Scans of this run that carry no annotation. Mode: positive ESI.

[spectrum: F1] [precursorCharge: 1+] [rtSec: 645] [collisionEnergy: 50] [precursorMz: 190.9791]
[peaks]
ion 49.689: 919
ion 81.582: 918
ion 87.549: 999
$$$$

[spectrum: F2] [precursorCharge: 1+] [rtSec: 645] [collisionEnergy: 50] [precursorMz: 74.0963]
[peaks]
ion 46.065: 110
ion 74.096: 999
$$$$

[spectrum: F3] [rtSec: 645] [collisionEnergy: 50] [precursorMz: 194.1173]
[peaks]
ion 58.065: 262
ion 107.049: 269
ion 135.044: 999
ion 177.071: 99
ion 194.117: 627
$$$$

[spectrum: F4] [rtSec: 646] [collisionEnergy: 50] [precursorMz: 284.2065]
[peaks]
ion 51.976: 804
ion 86.738: 796
ion 99.864: 783
ion 108.704: 750
ion 138.881: 814
ion 222.649: 999
$$$$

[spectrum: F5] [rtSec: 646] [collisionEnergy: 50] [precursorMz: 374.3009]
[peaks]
ion 59.136: 798
ion 59.356: 832
ion 65.803: 999
ion 96.667: 883
ion 103.120: 913
ion 117.500: 837
ion 225.384: 866
ion 268.559: 888
$$$$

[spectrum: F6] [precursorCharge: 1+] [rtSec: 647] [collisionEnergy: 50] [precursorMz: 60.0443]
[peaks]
ion 42.034: 17
ion 43.018: 370
ion 60.044: 999
$$$$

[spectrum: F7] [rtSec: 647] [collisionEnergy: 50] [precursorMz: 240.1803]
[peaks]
ion 136.137: 999
ion 152.759: 983
ion 191.881: 952
ion 193.112: 891
ion 220.442: 849
$$$$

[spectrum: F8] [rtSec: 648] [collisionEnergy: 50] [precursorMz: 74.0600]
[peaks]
ion 46.065: 999
ion 74.060: 47
$$$$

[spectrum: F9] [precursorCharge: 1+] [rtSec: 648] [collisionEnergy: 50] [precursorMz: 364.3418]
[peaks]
ion 68.728: 885
ion 84.324: 999
ion 111.618: 824
ion 119.975: 787
ion 131.969: 824
$$$$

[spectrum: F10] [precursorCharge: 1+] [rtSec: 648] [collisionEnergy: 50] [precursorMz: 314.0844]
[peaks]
ion 54.278: 858
ion 54.949: 999
ion 75.836: 899
ion 168.706: 976
ion 224.073: 902
$$$$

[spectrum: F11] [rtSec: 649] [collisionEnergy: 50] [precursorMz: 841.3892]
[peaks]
ion 91.353: 359
ion 110.072: 999
ion 129.102: 389
ion 247.314: 340
ion 385.377: 326
$$$$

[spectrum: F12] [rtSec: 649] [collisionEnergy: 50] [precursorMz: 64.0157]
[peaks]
ion 42.118: 999
ion 46.672: 983
ion 52.042: 997
$$$$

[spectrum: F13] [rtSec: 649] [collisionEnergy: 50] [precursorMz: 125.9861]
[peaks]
ion 42.033: 232
ion 73.950: 281
ion 74.102: 232
ion 108.045: 999
$$$$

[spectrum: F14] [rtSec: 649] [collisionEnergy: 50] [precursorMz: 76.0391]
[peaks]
ion 54.195: 512
ion 76.039: 999
$$$$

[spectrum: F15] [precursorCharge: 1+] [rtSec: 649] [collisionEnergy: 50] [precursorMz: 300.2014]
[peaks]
ion 52.013: 810
ion 89.060: 999
ion 102.342: 895
ion 124.382: 807
$$$$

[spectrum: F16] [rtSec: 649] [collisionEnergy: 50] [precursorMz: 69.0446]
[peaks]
ion 54.802: 123
ion 62.981: 109
ion 69.045: 999
$$$$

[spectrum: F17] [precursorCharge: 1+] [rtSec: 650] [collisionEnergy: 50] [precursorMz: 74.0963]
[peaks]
ion 46.065: 105
ion 74.096: 999
$$$$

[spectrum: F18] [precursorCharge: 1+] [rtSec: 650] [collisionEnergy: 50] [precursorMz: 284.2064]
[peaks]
ion 84.665: 835
ion 86.734: 846
ion 96.173: 999
$$$$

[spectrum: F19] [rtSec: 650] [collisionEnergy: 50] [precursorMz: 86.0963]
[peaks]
ion 44.049: 282
ion 86.096: 999
$$$$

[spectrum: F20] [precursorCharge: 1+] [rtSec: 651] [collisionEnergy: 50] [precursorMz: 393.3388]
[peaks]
ion 103.071: 214
ion 221.568: 235
ion 322.252: 999
$$$$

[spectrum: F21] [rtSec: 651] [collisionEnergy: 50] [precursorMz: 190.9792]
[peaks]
ion 44.959: 999
ion 49.338: 889
ion 52.620: 764
ion 80.512: 828
ion 105.963: 990
$$$$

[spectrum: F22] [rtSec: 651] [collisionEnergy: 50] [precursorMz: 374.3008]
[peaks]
ion 57.301: 999
ion 68.999: 742
ion 102.908: 811
ion 119.265: 839
ion 126.361: 848
ion 133.093: 727
$$$$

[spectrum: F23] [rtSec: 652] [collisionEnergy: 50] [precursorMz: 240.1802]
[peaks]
ion 58.952: 934
ion 70.844: 999
ion 77.549: 968
ion 110.789: 967
ion 115.164: 963
ion 118.910: 902
ion 127.023: 895
$$$$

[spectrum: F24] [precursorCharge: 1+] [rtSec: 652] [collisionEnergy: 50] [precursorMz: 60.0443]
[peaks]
ion 42.034: 23
ion 43.018: 353
ion 60.044: 999
$$$$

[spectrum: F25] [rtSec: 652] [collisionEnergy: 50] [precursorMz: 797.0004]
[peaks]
ion 97.984: 475
ion 106.905: 565
ion 110.071: 999
ion 449.396: 503
ion 655.088: 520
$$$$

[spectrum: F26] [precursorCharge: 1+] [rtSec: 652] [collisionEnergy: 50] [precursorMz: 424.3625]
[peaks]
ion 51.424: 847
ion 55.878: 999
ion 62.491: 892
ion 87.822: 990
ion 168.759: 857
ion 280.280: 987
$$$$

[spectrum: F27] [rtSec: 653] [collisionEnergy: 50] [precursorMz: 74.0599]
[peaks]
ion 46.065: 999
ion 74.060: 65
$$$$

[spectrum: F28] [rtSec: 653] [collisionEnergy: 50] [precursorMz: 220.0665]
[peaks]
ion 62.408: 999
ion 78.478: 922
ion 112.335: 919
ion 153.822: 896
ion 161.835: 911
$$$$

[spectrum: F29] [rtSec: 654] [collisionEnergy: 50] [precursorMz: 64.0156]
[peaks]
ion 57.197: 999
$$$$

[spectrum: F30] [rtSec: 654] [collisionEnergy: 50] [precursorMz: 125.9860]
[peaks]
ion 80.050: 478
ion 84.960: 584
ion 96.113: 446
ion 108.044: 999
$$$$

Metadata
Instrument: Thermo Orbitrap Exploris 240
Sample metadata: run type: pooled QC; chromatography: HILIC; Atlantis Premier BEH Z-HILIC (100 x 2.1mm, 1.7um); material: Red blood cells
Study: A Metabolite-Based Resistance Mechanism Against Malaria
